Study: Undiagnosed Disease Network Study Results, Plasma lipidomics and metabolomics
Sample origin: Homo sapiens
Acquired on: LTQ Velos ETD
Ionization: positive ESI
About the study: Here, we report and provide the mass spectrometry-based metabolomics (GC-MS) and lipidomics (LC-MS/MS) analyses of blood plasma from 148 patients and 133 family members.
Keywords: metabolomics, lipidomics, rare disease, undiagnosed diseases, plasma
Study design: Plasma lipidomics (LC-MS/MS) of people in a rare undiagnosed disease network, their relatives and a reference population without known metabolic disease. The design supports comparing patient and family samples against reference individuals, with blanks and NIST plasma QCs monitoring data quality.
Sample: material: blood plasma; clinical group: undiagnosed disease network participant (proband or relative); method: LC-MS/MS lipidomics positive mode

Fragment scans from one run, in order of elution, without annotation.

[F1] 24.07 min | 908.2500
m/z (Th) | height
:--- | :---
266.9129 | 0.17
280.9850 | 0.14
283.0967 | 0.15
341.0176 | 0.36
341.9285 | 0.12
342.9881 | 0.16
354.9886 | 0.56
355.9959 | 0.23
356.9890 | 0.35
429.0128 | 0.89
430.0042 | 0.76
431.1037 | 1.00
505.0950 | 0.09
633.4461 | 0.19
634.4164 | 0.10
871.6733 | 0.20
889.4119 | 0.13
890.7581 | 0.10

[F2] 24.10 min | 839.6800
m/z (Th) | height
:--- | :---
146.9816 | 0.06
634.6385 | 0.02
654.6145 | 0.07
655.6186 | 0.24
656.6215 | 0.71
779.6099 | 0.23
780.6142 | 1.00
839.6884 | 0.25

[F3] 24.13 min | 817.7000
m/z (Th) | height
:--- | :---
184.0266 | 1.00
185.0357 | 0.26
186.0453 | 0.10
799.6050 | 0.22

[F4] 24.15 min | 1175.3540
m/z (Th) | height
:--- | :---
163.0607 | 0.05
181.0670 | 0.02
207.0310 | 0.03
207.0685 | 0.07
216.0545 | 0.02
223.0634 | 0.07
227.9253 | 0.02
237.0791 | 1.00
238.0797 | 0.19
239.0762 | 0.11
281.3472 | 0.02
311.0971 | 0.04
367.4091 | 0.02
476.0664 | 0.02
573.3634 | 0.02
836.2530 | 0.02
982.5336 | 0.02
1140.9392 | 0.02

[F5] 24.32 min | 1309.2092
m/z (Th) | height
:--- | :---
1012.8116 | 0.01
1025.0059 | 0.02
1025.9124 | 0.02
1026.9434 | 0.02
1099.1145 | 0.02
1100.1760 | 0.05
1101.0248 | 0.12
1113.9332 | 0.01
1114.9489 | 0.09
1186.9730 | 0.02
1187.9479 | 0.10
1188.9067 | 0.55
1189.5686 | 0.04
1203.0537 | 0.04
1276.1068 | 0.13
1276.9413 | 1.00
1292.4628 | 0.12
1293.1339 | 0.20

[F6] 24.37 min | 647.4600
m/z (Th) | height
:--- | :---
189.0988 | 0.01
291.0620 | 0.02
329.1036 | 0.02
347.1129 | 0.08
385.1604 | 0.12
403.2161 | 0.01
423.1344 | 0.01
441.2168 | 1.00
479.1829 | 0.02
535.2638 | 0.02
591.3177 | 0.31

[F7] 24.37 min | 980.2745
m/z (Th) | height
:--- | :---
147.0656 | 0.30
149.0448 | 0.50
207.0322 | 0.25
221.0842 | 0.87
225.0428 | 0.36
239.0949 | 0.18
266.9988 | 0.19
281.0510 | 1.00
285.0095 | 0.20
299.0613 | 0.44
326.9654 | 0.12
341.0175 | 0.94
344.9764 | 0.09
355.0696 | 0.72
359.0283 | 0.44
400.9844 | 0.17
415.0364 | 0.40
429.0884 | 0.20

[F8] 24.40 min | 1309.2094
m/z (Th) | height
:--- | :---
892.0586 | 0.02
1011.9943 | 0.05
1024.9818 | 0.03
1026.0323 | 0.05
1099.0281 | 0.10
1099.9073 | 0.27
1113.2798 | 0.06
1114.0997 | 0.13
1187.1177 | 0.10
1188.0376 | 0.86
1202.1384 | 0.04
1246.9092 | 0.02
1251.1606 | 0.03
1275.5249 | 0.36
1276.1259 | 1.00
1276.8271 | 0.04
1291.4874 | 0.17
1292.1355 | 0.38

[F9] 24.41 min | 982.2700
m/z (Th) | height
:--- | :---
147.0654 | 0.43
149.0447 | 0.70
207.0319 | 0.27
221.0839 | 1.00
225.0426 | 0.50
281.0506 | 0.97
282.0512 | 0.37
283.0485 | 0.22
299.0606 | 0.46
341.0177 | 0.80
342.0178 | 0.36
343.0145 | 0.42
355.0698 | 0.65
356.0704 | 0.30
357.0673 | 0.30
359.0280 | 0.39
415.0358 | 0.28
417.0328 | 0.21

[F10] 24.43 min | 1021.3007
m/z (Th) | height
:--- | :---
296.0601 | 0.32
711.3362 | 0.25
838.5447 | 0.23
905.4763 | 0.42
936.5247 | 1.00
944.5388 | 0.33
961.5966 | 0.43
963.2562 | 0.41
971.6259 | 0.20
978.7648 | 0.55
983.3489 | 0.40
984.4660 | 0.20
985.4240 | 0.28
993.5046 | 0.18
1003.3719 | 0.36

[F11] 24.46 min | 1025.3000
m/z (Th) | height
:--- | :---
239.1483 | 0.08
429.1677 | 0.06
465.5294 | 0.21
630.5725 | 0.26
715.5250 | 0.20
753.8849 | 0.13
802.8123 | 0.18
851.6838 | 1.00
859.5701 | 0.10
889.6259 | 0.11
909.6362 | 0.64
940.3873 | 0.11
963.2325 | 0.08
965.2196 | 0.46
987.4473 | 0.23
989.5829 | 0.09
996.7170 | 0.23

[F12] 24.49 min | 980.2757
m/z (Th) | height
:--- | :---
147.0654 | 0.32
149.0447 | 0.54
207.0321 | 0.26
221.0841 | 0.92
225.0425 | 0.32
239.0942 | 0.18
266.9987 | 0.19
281.0507 | 1.00
285.0093 | 0.20
299.0612 | 0.43
326.9661 | 0.12
341.0173 | 0.98
344.9750 | 0.11
355.0692 | 0.82
359.0280 | 0.42
400.9826 | 0.15
415.0363 | 0.40
429.0880 | 0.20
